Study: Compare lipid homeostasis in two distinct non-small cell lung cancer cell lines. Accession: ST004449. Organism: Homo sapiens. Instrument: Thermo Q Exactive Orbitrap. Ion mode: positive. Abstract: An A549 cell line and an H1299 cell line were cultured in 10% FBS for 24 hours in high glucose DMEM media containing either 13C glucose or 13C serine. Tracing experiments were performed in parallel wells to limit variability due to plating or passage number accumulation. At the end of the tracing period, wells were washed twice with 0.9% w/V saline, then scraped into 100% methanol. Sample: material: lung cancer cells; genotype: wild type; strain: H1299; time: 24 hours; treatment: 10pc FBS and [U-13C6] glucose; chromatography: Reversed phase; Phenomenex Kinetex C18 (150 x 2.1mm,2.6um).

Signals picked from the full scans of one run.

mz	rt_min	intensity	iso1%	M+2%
742.5780	12.37	7.4e6	-	-
747.5946	12.37	5.9e6	55	69
738.5646	12.37	4.9e6	-	-
751.6079	12.37	4.2e6	76	102
755.6213	12.37	3.2e6	52	64
740.5713	12.38	6.5e6	-	-
733.5479	12.40	1.4e7	48	-
739.5680	12.40	6.2e6	-	-
692.5219	12.40	4.2e6	41	17
862.6249	12.40	1.8e7	52	15
874.6650	12.40	1.0e7	43	18
868.6449	12.40	5.1e6	45	14
882.6918	12.40	3.1e6	59	88
640.5777	12.43	9.2e6	-	-
642.5843	12.43	7.7e6	65	63
637.5677	12.43	6.1e6	-	-
531.4074	12.43	5.6e6	33	6
900.6075	12.43	3.3e6	83	96
627.5345	12.44	4.2e7	47	28
630.5444	12.44	3.4e7	44	36
730.5380	12.44	1.5e7	45	19
887.5644	12.44	1.5e7	51	34
890.5744	12.44	1.3e7	49	40
904.5912	12.44	1.1e7	50	37
907.6008	12.44	9.0e6	51	40
639.5743	12.44	7.9e6	-	-
638.5710	12.44	7.0e6	-	-
641.5810	12.44	6.8e6	-	-
636.5643	12.44	4.9e6	-	-
791.5535	12.44	4.4e6	-	-
635.5609	12.44	4.4e6	-	-
805.5747	12.44	4.3e6	45	13
737.5613	12.44	3.4e6	-	-
736.5579	12.44	3.2e6	-	-
735.5545	12.44	3.1e6	-	-
898.6013	12.44	3.1e6	-	-
899.6045	12.44	3.0e6	-	-
897.5979	12.44	2.8e6	-	-
754.5376	12.45	4.5e6	49	15
620.5660	12.47	1.1e7	44	9
809.6059	12.47	3.2e6	43	13
850.7855	12.49	1.5e7	56	17
836.5438	12.50	7.0e6	49	-
788.5436	12.51	1.2e7	49	22
812.5439	12.53	8.5e6	46	-
804.5541	12.55	6.8e6	48	19
807.5641	12.55	6.4e6	-	-
516.4258	12.56	6.1e6	29	4
729.5748	12.57	2.8e6	-	-
728.5714	12.57	2.5e6	-	-
808.5692	12.58	1.1e7	45	18
718.5380	12.58	8.1e6	44	15
721.5482	12.58	5.0e6	44	20
811.5793	12.59	2.7e6	-	-
723.5690	12.61	4.8e7	43	10
791.5903	12.61	2.9e6	77	94
756.5532	12.62	1.2e7	44	17
759.5632	12.62	9.7e6	46	17
781.5743	12.62	8.2e6	42	106
776.5429	12.62	4.1e6	45	17
769.5973	12.62	2.7e6	59	73
767.5902	12.62	2.7e6	-	-
596.5655	12.65	1.7e7	42	9
785.6055	12.65	2.7e6	47	12
725.5559	12.67	1.2e7	-	-
681.5221	12.67	9.8e6	34	7
722.6370	12.67	6.0e6	-	-
629.5500	12.67	4.1e6	47	-
738.5058	12.67	3.9e6	50	16
838.5595	12.67	2.6e6	-	-
703.5750	12.67	3.9e8	45	13
715.6141	12.67	3.7e7	44	54
709.5941	12.67	3.2e7	61	-
707.5874	12.67	1.6e7	63	-
719.6270	12.67	1.1e7	49	74
632.5599	12.67	3.4e6	50	-
1406.1423	12.67	3.1e6	81	39
711.6008	12.68	4.4e7	56	109
723.6404	12.68	7.8e6	54	83
727.6538	12.68	4.0e6	45	49
726.5593	12.69	4.9e6	-	-
646.5814	12.71	3.5e6	46	15
706.5887	12.74	1.5e7	-	-
700.5729	12.74	1.3e7	44	13
688.5817	12.74	7.1e6	36	15
854.5691	12.74	5.6e6	52	17
682.5615	12.74	5.6e6	51	13
696.6089	12.74	2.6e6	59	109
857.5789	12.74	2.5e6	51	16
747.5636	12.76	4.8e6	-	-
808.5696	12.77	1.1e7	-	-
795.6038	12.77	3.4e6	42	40
789.5837	12.77	2.7e6	-	-
706.5385	12.78	5.9e7	43	18
716.5715	12.78	3.7e7	-	-
717.5748	12.78	3.6e7	-	-
714.5650	12.78	3.2e7	-	-
719.5813	12.78	3.2e7	70	82
718.5780	12.78	3.1e7	-	-
715.5683	12.78	3.1e7	-	-
